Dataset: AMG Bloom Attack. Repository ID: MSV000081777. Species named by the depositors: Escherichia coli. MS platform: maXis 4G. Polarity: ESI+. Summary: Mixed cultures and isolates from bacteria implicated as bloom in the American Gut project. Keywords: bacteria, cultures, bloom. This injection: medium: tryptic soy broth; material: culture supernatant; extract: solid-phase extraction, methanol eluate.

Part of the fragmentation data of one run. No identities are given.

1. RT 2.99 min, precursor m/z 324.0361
<x>109.0229 121.0167 136.0322 137.0038 150.0067 151.0125 151.0504 152.0558 167.0363 177.9896 179.0316 207.0143 208.0193 324.0367</x>
<intensity>2 3 2 12 6 7 15 2 2 4 34 25 2 100</intensity>

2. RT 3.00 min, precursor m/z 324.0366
<x>121.0163 137.0048 150.0082 151.0128 151.0497 152.0215 167.0380 177.9891 179.0314 180.0333 207.0132 208.0145 225.0163 324.0362</x>
<intensity>2 8 4 3 7 1 3 3 22 3 22 2 1 100</intensity>

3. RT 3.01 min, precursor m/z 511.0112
<x>130.0024 227.0096 228.0124 229.0451 254.9910 255.9933 282.9713 283.9746 379.9797</x>
<intensity>30 52 7 18 100 15 42 9 6</intensity>

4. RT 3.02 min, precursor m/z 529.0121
<x>130.0020 227.0092 228.0114 229.0446 254.9908 255.9934 282.9722 283.9753 379.9779</x>
<intensity>45 80 9 25 100 14 54 9 12</intensity>

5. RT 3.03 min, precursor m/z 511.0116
<x>130.0028 227.0089 228.0127 229.0465 254.9907 255.9931 282.9720 283.9754 379.9803</x>
<intensity>26 51 9 19 100 15 47 8 7</intensity>

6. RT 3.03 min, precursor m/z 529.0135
<x>130.0024 131.0062 157.9835 227.0091 228.0117 229.0446 230.0458 254.9904 255.9935 282.9726 283.9724 379.9783</x>
<intensity>43 7 4 88 12 26 4 100 18 51 7 15</intensity>

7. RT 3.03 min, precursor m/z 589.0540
<x>150.9781 151.9606 162.9719 183.9866 219.0067 229.0449 236.0258 237.0241 244.9952 264.0080 318.9908 326.0512 327.0544 346.9719</x>
<intensity>23 7 16 24 16 28 40 7 8 33 9 100 17 10</intensity>

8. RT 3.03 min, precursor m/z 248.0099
<x>99.0160 103.0055 106.0431 106.9972 120.0233 134.0081 143.0141 160.0372 161.0376 202.0268 203.0279 206.0176 246.1325 248.0108</x>
<intensity>12 11 8 13 23 9 8 19 20 18 8 25 8 100</intensity>

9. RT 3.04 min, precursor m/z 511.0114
<x>130.0023 227.0091 228.0099 229.0450 244.9957 254.9913 255.9945 282.9726 283.9727 379.9796</x>
<intensity>20 48 8 23 6 100 18 44 5 6</intensity>

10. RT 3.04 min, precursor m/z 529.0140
<x>120.0219 130.0027 157.9823 209.0060 227.0092 228.0128 229.0459 230.0478 254.9898 255.9945 282.9722 283.9765 379.9792</x>
<intensity>5 41 7 4 85 17 37 4 100 18 59 13 17</intensity>

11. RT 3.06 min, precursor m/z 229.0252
<x>85.0217 93.9857 107.9924 108.9973 119.9830 122.0404 148.0053 148.9880 150.0118 177.9475 179.9994 181.0117 215.9578 229.0248</x>
<intensity>3 3 64 5 3 3 59 3 3 3 3 13 3 100</intensity>

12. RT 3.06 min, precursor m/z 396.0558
<x>86.0557 116.0097 154.0116 156.0048 183.0062 185.0192 194.9971 212.0185 213.0205 229.0455 236.0253 325.0493 353.0297 354.0333</x>
<intensity>17 10 14 11 12 24 20 100 15 82 11 17 64 22</intensity>

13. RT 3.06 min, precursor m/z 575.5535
<x>98.0488 116.0151 120.0234 197.0709 215.0353 217.0321 225.0504 226.9939 229.0440 245.0040 342.0200 344.0180 358.0437 455.0463</x>
<intensity>28 19 44 27 18 21 16 33 39 26 21 100 18 25</intensity>

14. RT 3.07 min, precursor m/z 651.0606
<x>86.0549 116.0136 147.0079 215.0374 229.0430 230.0041 244.0125 245.0157 309.0319 440.0408</x>
<intensity>4 5 5 5 6 5 100 12 11 8</intensity>

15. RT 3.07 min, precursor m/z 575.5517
<x>98.0488 116.0154 120.0230 154.0142 183.0639 215.0349 217.0325 225.0549 226.9954 229.0071 229.0441 342.0206 344.0176 455.0495</x>
<intensity>41 43 75 33 32 33 35 31 38 29 50 35 100 31</intensity>

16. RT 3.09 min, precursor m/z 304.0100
<x>132.0181 143.0060 170.9883 188.0553 192.0096 229.9719 230.0446 230.9751 234.0394 258.0273 276.0295 286.0092 287.0090 304.0114</x>
<intensity>7 7 18 28 9 100 7 13 28 11 6 50 11 42</intensity>

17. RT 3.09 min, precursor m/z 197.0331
<x>98.0144 108.0154 122.0271 123.0321 128.9867 131.9939 149.0365 150.9609 151.0429 154.0028 155.0051 169.0526 172.8966 197.0347</x>
<intensity>9 6 9 29 6 5 26 4 5 16 4 10 4 100</intensity>

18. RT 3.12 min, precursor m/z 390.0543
<x>86.0548 114.9987 120.0237 130.0042 132.0177 188.0536 189.0582 231.0416 245.0496 273.0297 274.0300 277.0246 278.0247 390.0552</x>
<intensity>5 7 19 6 34 90 9 8 24 38 7 100 16 59</intensity>

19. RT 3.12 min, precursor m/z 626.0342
<x>116.0149 177.9767 183.0627 187.9569 205.9584 211.0446 273.0056 274.0077 300.9864 326.0538 327.0566 397.9943 398.9973 511.0224</x>
<intensity>18 67 41 15 57 57 100 14 51 70 13 57 15 14</intensity>

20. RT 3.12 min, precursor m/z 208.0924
<x>84.9204 99.0307 115.0549 116.0597 133.0053 135.0379 136.9930 138.0300 152.0200 153.0325 164.9903 173.0712 178.0048 191.0732</x>
<intensity>17 12 100 29 11 18 12 12 10 25 11 9 12 83</intensity>

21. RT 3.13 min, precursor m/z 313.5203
<x>86.0552 116.0156 131.9938 159.9756 177.9768 178.9767 183.0646 187.9570 205.9580 206.9628 273.0063 274.0091 300.9880 301.9914</x>
<intensity>24 78 6 17 87 8 6 11 52 5 100 12 57 11</intensity>

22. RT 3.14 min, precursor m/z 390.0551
<x>116.0138 120.0228 130.0023 132.0178 133.0209 159.0255 188.0551 200.0303 231.0396 245.0491 273.0326 277.0234 278.0299 390.0551</x>
<intensity>8 22 11 53 7 6 63 5 10 30 30 100 9 55</intensity>

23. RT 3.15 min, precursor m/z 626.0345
<x>116.0153 177.9767 183.0628 187.9570 205.9585 211.0445 273.0059 274.0082 300.9872 326.0535 327.0559 397.9949 398.9973 511.0259</x>
<intensity>19 50 41 11 41 78 94 15 71 100 19 82 17 19</intensity>

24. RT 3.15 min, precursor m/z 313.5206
<x>86.0553 116.0152 159.9744 177.9767 178.9802 183.0618 187.9572 204.9733 205.9579 216.9706 273.0063 274.0089 300.9881 301.9873</x>
<intensity>18 73 10 65 6 9 6 5 43 4 100 9 52 9</intensity>

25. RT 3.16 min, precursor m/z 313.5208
<x>86.0558 116.0160 117.0187 159.9746 177.9776 178.9801 183.0623 186.0101 187.9545 205.9588 255.0000 273.0055 274.0077 300.9869</x>
<intensity>24 70 4 9 97 9 6 4 7 57 6 100 15 60</intensity>

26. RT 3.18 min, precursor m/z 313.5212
<x>86.0555 115.9902 116.0154 132.9775 159.9767 177.9774 178.9823 183.0653 187.9586 205.9587 273.0051 274.0080 300.9879 301.9902</x>
<intensity>24 5 76 9 7 62 6 13 9 41 100 15 59 7</intensity>

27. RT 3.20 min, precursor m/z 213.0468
<x>86.0349 86.0565 98.0136 115.0420 123.0576 131.8693 139.0069 153.9766 155.1315 168.0773 185.0736 193.9741 201.8214 213.0473</x>
<intensity>3 4 2 2 2 3 2 2 3 2 3 2 3 100</intensity>

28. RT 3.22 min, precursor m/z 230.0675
<x>86.0553 99.0344 128.9304 132.0397 132.8375 178.0265 181.0132 184.0165 184.0844</x>
<intensity>80 24 4 100 5 4 5 4 7</intensity>

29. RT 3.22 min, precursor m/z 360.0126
<x>102.9879 154.9977 156.0079 157.0078 166.9897 168.0035 170.0212 183.0214 270.0206 282.0216 283.0214 296.0252 300.0208 360.0128</x>
<intensity>21 19 32 19 19 19 15 16 37 40 15 16 86 100</intensity>

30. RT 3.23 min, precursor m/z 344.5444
<x>84.0049 102.0036 129.9908 153.0316 193.0829 194.0824 209.0464 221.0621 223.0520 226.9999 234.0390 244.0154 249.0417 250.0430</x>
<intensity>12 10 12 38 24 13 14 45 10 11 19 20 100 15</intensity>
